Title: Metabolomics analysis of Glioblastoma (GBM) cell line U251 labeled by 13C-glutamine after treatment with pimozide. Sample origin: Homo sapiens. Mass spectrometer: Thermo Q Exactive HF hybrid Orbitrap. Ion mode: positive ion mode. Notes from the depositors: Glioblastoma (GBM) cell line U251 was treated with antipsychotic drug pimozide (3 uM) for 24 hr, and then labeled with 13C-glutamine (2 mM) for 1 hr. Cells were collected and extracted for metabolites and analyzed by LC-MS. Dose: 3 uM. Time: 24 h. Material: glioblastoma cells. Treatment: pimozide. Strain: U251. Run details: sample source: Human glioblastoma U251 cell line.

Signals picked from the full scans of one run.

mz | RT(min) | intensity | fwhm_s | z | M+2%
357.045 | 1.56 | 4.1e5 | 1 | - | -
261.995 | 1.56 | 3.8e5 | 1 | - | -
123.055 | 1.56 | 3.3e5 | 4 | - | -
630.068 | 1.56 | 3.0e5 | 4 | - | -
481.955 | 1.56 | 2.4e5 | 2 | - | -
146.092 | 1.56 | 1.4e6 | 1 | 1 | -
90.055 | 1.56 | 8.2e5 | 3 | - | -
493.982 | 1.56 | 5.8e5 | 2 | 1 | -
153.100 | 1.56 | 4.3e5 | 1 | - | -
240.109 | 1.56 | 4.0e5 | 1 | - | -
465.992 | 1.56 | 3.8e5 | 2 | - | -
608.088 | 1.56 | 3.6e5 | 5 | - | -
235.092 | 1.56 | 2.6e5 | 1 | - | -
487.974 | 1.56 | 2.4e5 | 2 | - | -
125.071 | 1.56 | 2.4e5 | 4 | - | -
132.115 | 1.56 | 2.2e5 | 1 | - | -
262.090 | 1.56 | 1.9e5 | 1 | - | -
172.097 | 1.56 | 1.7e5 | 1 | - | -
102.127 | 1.57 | 3.6e5 | 6 | - | -
72.081 | 1.57 | 3.5e5 | 2 | - | -
99.055 | 1.57 | 1.9e5 | 4 | - | -
358.252 | 1.57 | 1.9e5 | 2 | - | -
133.047 | 1.57 | 1.8e5 | 1 | - | -
137.597 | 1.57 | 4.5e5 | 1 | - | -
203.150 | 1.57 | 1.8e5 | 4 | - | -
175.119 | 1.57 | 9.8e5 | 4 | - | -
156.138 | 1.57 | 7.1e5 | 6 | - | -
143.081 | 1.57 | 2.7e5 | 1 | - | -
184.073 | 1.57 | 1.1e6 | 5 | - | -
172.120 | 1.57 | 3.9e5 | 4 | - | -
179.128 | 1.58 | 1.2e6 | 5 | - | -
251.185 | 1.58 | 5.7e5 | 5 | 1 | -
343.233 | 1.58 | 5.2e5 | 3 | - | -
202.070 | 1.58 | 4.3e5 | 1 | - | -
320.108 | 1.58 | 5.6e5 | 1 | 1 | -
69.045 | 1.58 | 4.7e5 | 6 | - | -
180.088 | 1.58 | 2.4e5 | 1 | - | -
342.090 | 1.58 | 2.1e5 | 1 | - | -
328.111 | 1.58 | 6.1e5 | 1 | 1 | -
178.109 | 1.58 | 5.2e5 | 1 | - | -
311.146 | 1.58 | 5.1e5 | 1 | - | -
232.129 | 1.58 | 3.8e5 | 1 | - | -
508.002 | 1.58 | 1.1e6 | 6 | 1 | -
82.945 | 1.58 | 8.5e5 | 4 | - | -
473.119 | 1.58 | 6.0e5 | 1 | 1 | -
341.002 | 1.58 | 2.5e5 | 5 | - | -
157.083 | 1.59 | 1.3e6 | 2 | 1 | -
142.948 | 1.59 | 9.0e5 | 6 | - | -
419.315 | 1.59 | 2.5e5 | 5 | 1 | -
551.968 | 1.59 | 1.7e5 | 3 | - | -
61.040 | 1.59 | 1.7e5 | 5 | - | -
141.091 | 1.59 | 1.6e5 | 3 | - | -
74.060 | 1.59 | 6.1e5 | 6 | - | -
529.984 | 1.59 | 5.7e5 | 6 | - | -
378.113 | 1.59 | 5.7e5 | 1 | 1 | -
148.043 | 1.59 | 3.7e5 | 1 | - | -
197.041 | 1.59 | 3.3e5 | 4 | - | -
145.097 | 1.59 | 2.1e5 | 1 | - | -
97.039 | 1.59 | 2.0e5 | 4 | - | -
138.906 | 1.59 | 1.8e5 | 3 | - | -
72.044 | 1.59 | 1.7e5 | 2 | - | -
135.101 | 1.59 | 1.1e6 | 2 | 1 | -
164.930 | 1.59 | 5.1e5 | 5 | - | -
86.060 | 1.59 | 3.6e5 | 5 | - | -
362.984 | 1.59 | 2.4e5 | 5 | - | -
280.091 | 1.59 | 2.2e5 | 5 | - | -
171.063 | 1.59 | 2.0e5 | 1 | - | -
400.095 | 1.59 | 1.7e5 | 1 | - | -
169.086 | 1.59 | 1.7e5 | 4 | - | -
196.057 | 1.59 | 4.0e5 | 5 | - | -
322.992 | 1.59 | 1.6e5 | 3 | - | -
285.043 | 1.59 | 1.6e5 | 1 | - | -
241.079 | 1.60 | 1.2e6 | 1 | 1 | -
263.061 | 1.60 | 3.7e5 | 1 | - | -
191.164 | 1.60 | 3.2e5 | 5 | - | -
359.155 | 1.60 | 2.2e5 | 1 | - | -
60.081 | 1.60 | 3.5e5 | 4 | - | -
175.053 | 1.60 | 1.8e5 | 1 | - | -
116.107 | 1.60 | 1.8e5 | 2 | - | -
333.176 | 1.60 | 4.2e5 | 1 | 1 | -
212.139 | 1.60 | 2.3e5 | 1 | - | -
216.922 | 1.60 | 1.9e5 | 3 | - | -
560.077 | 1.60 | 1.6e5 | 2 | - | -
278.694 | 1.61 | 3.1e5 | 1 | - | -
250.086 | 1.61 | 2.1e5 | 1 | - | -
201.073 | 1.61 | 1.9e5 | 2 | - | -
254.124 | 1.61 | 1.2e6 | 1 | - | -
249.107 | 1.61 | 7.5e5 | 1 | - | -
532.187 | 1.61 | 5.2e5 | 1 | 1 | -
363.187 | 1.61 | 4.0e5 | 1 | - | -
203.113 | 1.61 | 2.6e5 | 1 | - | -
276.105 | 1.61 | 2.4e5 | 1 | - | -
88.039 | 1.61 | 2.4e5 | 2 | - | -
94.065 | 1.61 | 2.4e5 | 4 | - | -
251.980 | 1.61 | 2.3e5 | 1 | - | -
232.154 | 1.61 | 2.2e5 | 2 | - | -
96.044 | 1.61 | 1.3e6 | 2 | - | -
307.940 | 1.61 | 1.9e5 | 1 | - | -
191.073 | 1.61 | 1.7e5 | 1 | - | -
554.168 | 1.61 | 1.7e5 | 1 | - | -
99.026 | 1.61 | 1.6e5 | 1 | - | -
292.134 | 1.61 | 8.0e5 | 1 | - | -
361.058 | 1.61 | 5.1e5 | 1 | - | -
207.998 | 1.61 | 5.0e5 | 1 | - | -
339.076 | 1.61 | 3.0e5 | 1 | - | -
249.983 | 1.61 | 8.2e5 | 1 | - | -
523.998 | 1.61 | 7.6e5 | 3 | - | -
545.980 | 1.61 | 4.4e5 | 3 | - | -
139.045 | 1.61 | 3.6e5 | 1 | - | -
77.409 | 1.61 | 3.2e5 | 1 | - | -
88.076 | 1.61 | 2.6e5 | 4 | - | -
140.053 | 1.62 | 9.2e5 | 1 | - | -
200.089 | 1.62 | 5.2e5 | 1 | - | -
293.141 | 1.62 | 4.6e5 | 1 | - | -
77.158 | 1.62 | 3.2e5 | 1 | - | -
104.744 | 1.62 | 2.7e5 | 1 | - | -
106.065 | 1.62 | 2.4e5 | 1 | - | -
60.081 | 1.62 | 4.6e5 | 1 | - | -
80.049 | 1.62 | 4.0e5 | 3 | - | -
628.063 | 1.62 | 2.6e5 | 1 | - | -
129.102 | 1.62 | 8.6e5 | 1 | - | -
83.060 | 1.62 | 6.7e5 | 1 | - | -
178.107 | 1.62 | 6.4e5 | 1 | - | -
216.632 | 1.62 | 4.6e5 | 1 | - | -
87.044 | 1.62 | 4.5e5 | 1 | - | -
257.978 | 1.62 | 4.4e5 | 1 | - | -
196.009 | 1.62 | 4.1e5 | 1 | - | -
378.113 | 1.62 | 3.3e5 | 1 | - | -
299.084 | 1.62 | 6.4e5 | 1 | - | -
358.227 | 1.62 | 5.3e5 | 1 | - | -
217.118 | 1.62 | 5.1e5 | 2 | - | -
606.083 | 1.62 | 4.4e5 | 1 | - | -
273.090 | 1.62 | 3.7e5 | 1 | - | -
174.087 | 1.62 | 1.6e5 | 1 | - | -
158.027 | 1.63 | 7.8e5 | 1 | - | -
205.117 | 1.63 | 7.5e5 | 1 | - | -
260.196 | 1.63 | 5.7e5 | 1 | - | -
201.160 | 1.63 | 2.8e5 | 1 | - | -
198.037 | 1.63 | 1.1e6 | 1 | - | -
135.003 | 1.63 | 1.0e6 | 1 | - | -
444.030 | 1.63 | 9.5e5 | 1 | - | -
472.203 | 1.63 | 8.8e5 | 1 | - | -
81.017 | 1.63 | 7.2e5 | 1 | - | -
73.078 | 1.63 | 6.5e5 | 1 | - | -
211.068 | 1.63 | 1.3e6 | 1 | - | -
744.077 | 1.63 | 1.1e6 | 1 | - | -
250.129 | 1.63 | 1.0e6 | 1 | - | -
231.097 | 1.63 | 1.0e6 | 1 | - | -
178.053 | 1.63 | 9.7e5 | 1 | - | -
246.144 | 1.63 | 9.6e5 | 1 | - | -
351.096 | 1.63 | 9.6e5 | 1 | - | -
263.087 | 1.63 | 8.2e5 | 1 | - | -
134.044 | 1.63 | 7.2e5 | 1 | - | -
144.102 | 1.63 | 6.9e5 | 1 | - | -
243.144 | 1.63 | 4.8e5 | 0 | - | -
542.067 | 1.63 | 8.7e5 | 1 | - | -
145.097 | 1.63 | 4.9e5 | 1 | - | -
251.069 | 1.64 | 1.2e6 | 1 | - | -
813.893 | 1.64 | 1.2e6 | 1 | - | -
217.129 | 1.64 | 9.4e5 | 1 | - | -
233.076 | 1.64 | 4.5e5 | 1 | - | -
329.144 | 1.64 | 1.3e6 | 1 | - | -
63.251 | 1.64 | 1.1e6 | 1 | - | -
372.544 | 1.64 | 1.1e6 | 2 | - | -
61.011 | 1.64 | 4.5e5 | 1 | - | -
299.171 | 1.64 | 3.3e5 | 1 | - | -
288.202 | 1.64 | 1.1e6 | 1 | - | -
484.276 | 1.64 | 1.0e6 | 2 | - | -
162.548 | 1.64 | 8.4e5 | 1 | - | -
77.643 | 1.65 | 1.1e6 | 1 | - | -
233.058 | 1.65 | 1.1e6 | 1 | - | -
247.140 | 1.65 | 9.1e5 | 1 | - | -
126.745 | 1.65 | 6.1e5 | 1 | - | -
76.406 | 1.65 | 1.3e6 | 1 | - | -
131.016 | 1.65 | 8.1e5 | 1 | - | -
77.148 | 1.65 | 6.9e5 | 1 | - | -
373.045 | 1.65 | 6.8e5 | 1 | - | -
238.075 | 1.65 | 6.2e5 | 1 | - | -
64.016 | 1.65 | 6.0e5 | 5 | - | -
76.529 | 1.65 | 2.6e5 | 1 | - | -
333.082 | 1.65 | 1.3e6 | 2 | - | -
334.086 | 1.65 | 1.0e6 | 2 | - | -
303.190 | 1.65 | 9.0e5 | 1 | - | -
79.699 | 1.65 | 6.9e5 | 1 | - | -
156.076 | 1.65 | 1.0e6 | 2 | - | -
659.135 | 1.65 | 7.2e5 | 1 | - | -
243.157 | 1.65 | 5.0e5 | 2 | - | -
75.070 | 1.65 | 5.0e5 | 1 | - | -
233.101 | 1.65 | 8.8e5 | 1 | - | -
266.115 | 1.65 | 5.2e5 | 9 | - | -
99.055 | 1.65 | 2.2e5 | 4 | - | -
200.089 | 1.65 | 2.1e5 | 1 | - | -
193.143 | 1.66 | 1.3e6 | 2 | - | -
306.092 | 1.66 | 9.4e5 | 1 | - | -
255.083 | 1.66 | 6.3e5 | 2 | - | -
328.074 | 1.66 | 4.3e5 | 1 | - | -
210.170 | 1.66 | 4.2e5 | 2 | - | -
76.039 | 1.66 | 3.5e5 | 4 | - | -
117.074 | 1.66 | 3.4e5 | 2 | - | -
82.537 | 1.66 | 3.2e5 | 3 | - | -
